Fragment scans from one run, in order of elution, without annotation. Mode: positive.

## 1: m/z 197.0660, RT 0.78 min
{69.046, 25}
{93.034, 24}
{97.029, 36}
{111.043, 23}
{112.042, 38}
{121.030, 179}
{122.029, 25}
{140.046, 999}
{141.048, 95}
{182.043, 150}
{197.068, 252}

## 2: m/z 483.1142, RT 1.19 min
{139.038, 999}
{140.042, 115}
{151.040, 87}
{163.039, 137}
{169.053, 54}
{223.060, 60}
{289.075, 53}

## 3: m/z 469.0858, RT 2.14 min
{149.025, 47}
{162.056, 25}
{243.117, 20}
{246.037, 999}
{247.040, 165}
{383.084, 100}
{417.112, 20}
{427.073, 34}

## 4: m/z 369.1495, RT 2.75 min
{113.023, 44}
{130.065, 999}
{131.069, 94}
{149.062, 39}
{176.072, 674}
{177.057, 89}
{193.121, 207}
{194.082, 44}
{199.019, 103}
{217.032, 64}
{369.150, 298}

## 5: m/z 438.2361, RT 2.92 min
{110.070, 146}
{136.088, 330}
{164.082, 110}
{164.120, 119}
{194.083, 120}
{220.108, 999}
{231.867, 118}
{235.154, 495}
{263.153, 221}
{295.177, 170}
{438.239, 979}

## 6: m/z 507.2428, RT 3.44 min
{273.075, 31}
{293.145, 32}
{316.133, 20}
{321.166, 22}
{331.209, 999}
{332.214, 206}
{333.215, 34}
{507.243, 101}

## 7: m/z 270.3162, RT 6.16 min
{156.171, 31}
{157.096, 31}
{158.191, 294}
{159.195, 36}
{270.316, 999}

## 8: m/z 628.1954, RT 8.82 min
{73.048, 66}
{123.042, 66}
{137.057, 84}
{164.921, 148}
{167.056, 115}
{181.080, 85}
{193.086, 77}
{223.063, 317}
{224.066, 66}
{225.042, 269}
{253.107, 61}
{266.999, 119}
{281.052, 127}
{285.009, 497}
{286.008, 66}
{297.085, 89}
{299.061, 640}
{300.067, 150}
{341.015, 164}
{355.071, 999}
{356.071, 404}
{357.069, 137}
{359.028, 227}
{360.033, 144}
{371.101, 154}
{372.100, 92}
{373.088, 61}
{429.089, 92}

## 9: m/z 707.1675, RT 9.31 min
{73.048, 27}
{117.092, 18}
{123.042, 46}
{163.110, 21}
{167.054, 21}
{184.076, 68}
{197.077, 22}
{207.136, 20}
{223.063, 30}
{224.061, 26}
{225.040, 23}
{226.038, 19}
{251.126, 19}
{285.011, 31}
{286.011, 19}
{287.009, 18}
{298.083, 19}
{299.068, 40}
{300.058, 20}
{301.061, 26}
{355.068, 62}
{356.072, 34}
{357.066, 96}
{358.076, 19}
{359.026, 31}
{361.020, 29}
{365.194, 21}
{707.168, 999}

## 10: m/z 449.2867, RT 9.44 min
{97.069, 42}
{447.346, 36}
{449.287, 999}

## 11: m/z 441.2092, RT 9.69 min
{121.063, 934}
{123.042, 475}
{163.073, 374}
{177.090, 410}
{181.081, 999}
{193.083, 609}
{197.082, 398}
{209.079, 629}
{237.109, 889}
{251.087, 333}
{439.230, 552}

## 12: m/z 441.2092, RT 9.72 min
{121.064, 618}
{123.040, 621}
{125.020, 446}
{133.083, 400}
{139.035, 301}
{177.087, 439}
{179.068, 549}
{193.084, 347}
{209.077, 404}
{211.092, 359}
{223.093, 507}
{237.111, 999}
{253.099, 408}
{439.238, 400}

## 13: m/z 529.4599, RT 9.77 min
{95.087, 36}
{121.061, 41}
{123.039, 62}
{133.084, 73}
{181.084, 46}
{193.083, 38}
{209.078, 57}
{211.093, 43}
{221.114, 34}
{223.096, 36}
{223.130, 31}
{235.133, 36}
{237.109, 51}
{239.128, 32}
{253.110, 31}
{255.123, 36}
{369.201, 36}
{527.447, 130}
{529.457, 999}

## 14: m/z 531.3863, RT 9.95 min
{123.042, 191}
{123.079, 94}
{137.056, 90}
{181.086, 76}
{183.064, 61}
{195.101, 83}
{197.081, 146}
{209.077, 60}
{253.105, 90}
{283.118, 55}
{529.424, 87}
{529.462, 199}
{531.388, 999}

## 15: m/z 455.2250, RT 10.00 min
{121.061, 285}
{123.042, 720}
{123.083, 265}
{137.054, 426}
{155.072, 275}
{179.069, 501}
{181.085, 659}
{183.063, 445}
{193.084, 262}
{195.103, 439}
{197.082, 347}
{209.076, 999}
{251.087, 256}
{267.121, 416}
{281.097, 331}
{295.147, 262}
{453.201, 445}
{453.358, 436}
{455.223, 269}

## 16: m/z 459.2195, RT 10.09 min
{123.043, 161}
{153.055, 53}
{165.053, 63}
{181.085, 103}
{195.098, 64}
{211.095, 65}
{237.111, 69}
{251.127, 55}
{255.122, 107}
{295.095, 54}
{325.161, 76}
{457.351, 999}

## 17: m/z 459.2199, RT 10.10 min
{123.041, 219}
{137.057, 124}
{179.068, 116}
{183.065, 55}
{223.096, 49}
{237.108, 89}
{237.145, 48}
{253.139, 72}
{329.156, 58}
{457.350, 999}

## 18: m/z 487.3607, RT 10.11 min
{137.056, 72}
{181.084, 88}
{195.100, 44}
{197.079, 61}
{209.079, 56}
{221.113, 44}
{223.091, 68}
{225.076, 41}
{277.221, 53}
{283.117, 49}
{484.264, 40}
{485.340, 50}
{487.361, 999}

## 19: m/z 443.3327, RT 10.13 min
{121.062, 52}
{123.042, 118}
{137.057, 32}
{179.070, 43}
{181.084, 30}
{193.085, 34}
{197.078, 38}
{209.083, 31}
{237.109, 38}
{251.122, 34}
{255.123, 48}
{267.120, 34}
{281.100, 32}
{315.184, 28}
{441.320, 32}
{443.333, 999}

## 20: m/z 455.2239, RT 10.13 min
{123.040, 999}
{137.057, 280}
{179.070, 356}
{181.083, 422}
{195.096, 370}
{197.078, 584}
{209.077, 304}
{210.080, 294}
{223.095, 318}
{237.109, 353}
{251.128, 477}
{256.124, 277}
{267.120, 550}
{295.147, 360}
{325.171, 391}
{453.247, 273}
{455.223, 411}

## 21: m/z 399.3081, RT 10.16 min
{69.068, 52}
{114.090, 71}
{121.064, 143}
{123.040, 131}
{123.115, 51}
{165.050, 66}
{165.090, 56}
{181.084, 62}
{193.085, 86}
{197.077, 54}
{209.082, 136}
{237.113, 76}
{338.345, 52}
{397.188, 45}
{399.308, 999}

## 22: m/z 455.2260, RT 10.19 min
{109.101, 423}
{121.062, 483}
{123.043, 719}
{125.020, 356}
{163.073, 504}
{179.066, 330}
{181.082, 601}
{193.086, 326}
{197.080, 398}
{209.080, 999}
{223.094, 339}
{237.109, 415}
{251.127, 580}
{253.138, 360}
{263.122, 381}
{267.120, 457}
{267.159, 364}
{283.117, 351}
{295.155, 440}
{453.248, 351}
{455.230, 588}

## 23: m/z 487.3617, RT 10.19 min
{121.064, 44}
{123.040, 160}
{123.077, 38}
{137.059, 37}
{147.003, 40}
{165.053, 37}
{195.101, 47}
{197.076, 41}
{209.075, 44}
{251.123, 41}
{283.117, 50}
{487.362, 999}

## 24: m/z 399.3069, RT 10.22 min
{109.098, 46}
{111.087, 40}
{121.064, 168}
{123.045, 61}
{137.055, 47}
{165.090, 93}
{181.086, 47}
{193.081, 62}
{211.096, 53}
{223.093, 49}
{237.109, 60}
{255.119, 41}
{267.124, 50}
{271.156, 83}
{399.308, 999}

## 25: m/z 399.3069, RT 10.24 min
{95.084, 38}
{121.064, 101}
{123.041, 153}
{165.088, 123}
{181.084, 50}
{183.060, 58}
{193.084, 99}
{209.074, 38}
{223.098, 59}
{237.107, 39}
{251.129, 39}
{255.119, 71}
{271.153, 82}
{321.317, 49}
{338.346, 38}
{397.297, 47}
{399.309, 999}

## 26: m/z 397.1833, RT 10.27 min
{121.063, 957}
{123.047, 627}
{133.085, 425}
{165.090, 999}
{181.085, 781}
{183.058, 446}
{197.081, 430}
{209.075, 728}
{211.093, 670}
{223.094, 617}
{238.120, 436}
{251.128, 600}
{271.156, 712}
{338.341, 563}

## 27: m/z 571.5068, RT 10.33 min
{123.040, 226}
{133.086, 149}
{137.056, 53}
{181.082, 104}
{191.103, 54}
{193.083, 101}
{195.099, 85}
{197.076, 151}
{207.098, 58}
{209.077, 103}
{211.093, 111}
{225.074, 59}
{237.109, 58}
{239.086, 59}
{251.092, 73}
{271.116, 89}
{293.173, 55}
{295.154, 85}
{311.154, 52}
{323.147, 56}
{339.179, 54}
{371.230, 77}
{569.262, 84}
{569.448, 58}
{571.505, 999}

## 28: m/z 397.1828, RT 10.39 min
{89.060, 370}
{107.087, 365}
{121.066, 776}
{121.102, 410}
{123.117, 488}
{133.083, 807}
{165.090, 630}
{209.077, 999}
{237.110, 780}
{338.341, 529}
{395.169, 447}

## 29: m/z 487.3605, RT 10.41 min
{111.077, 37}
{114.066, 46}
{123.041, 125}
{137.056, 55}
{179.068, 72}
{181.083, 47}
{193.080, 41}
{197.079, 58}
{209.080, 70}
{223.088, 37}
{267.127, 38}
{485.302, 40}
{485.349, 45}
{487.360, 999}

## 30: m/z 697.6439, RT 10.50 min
{123.043, 80}
{195.100, 90}
{211.094, 71}
{253.108, 48}
{279.157, 47}
{329.164, 73}
{694.481, 45}
{695.410, 44}
{697.648, 999}

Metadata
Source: Homo sapiens
Acquired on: maXis
Sample: treatment: storage in freezer for 3 months; material: urine
Study: Urine Storage Study 5.16.22
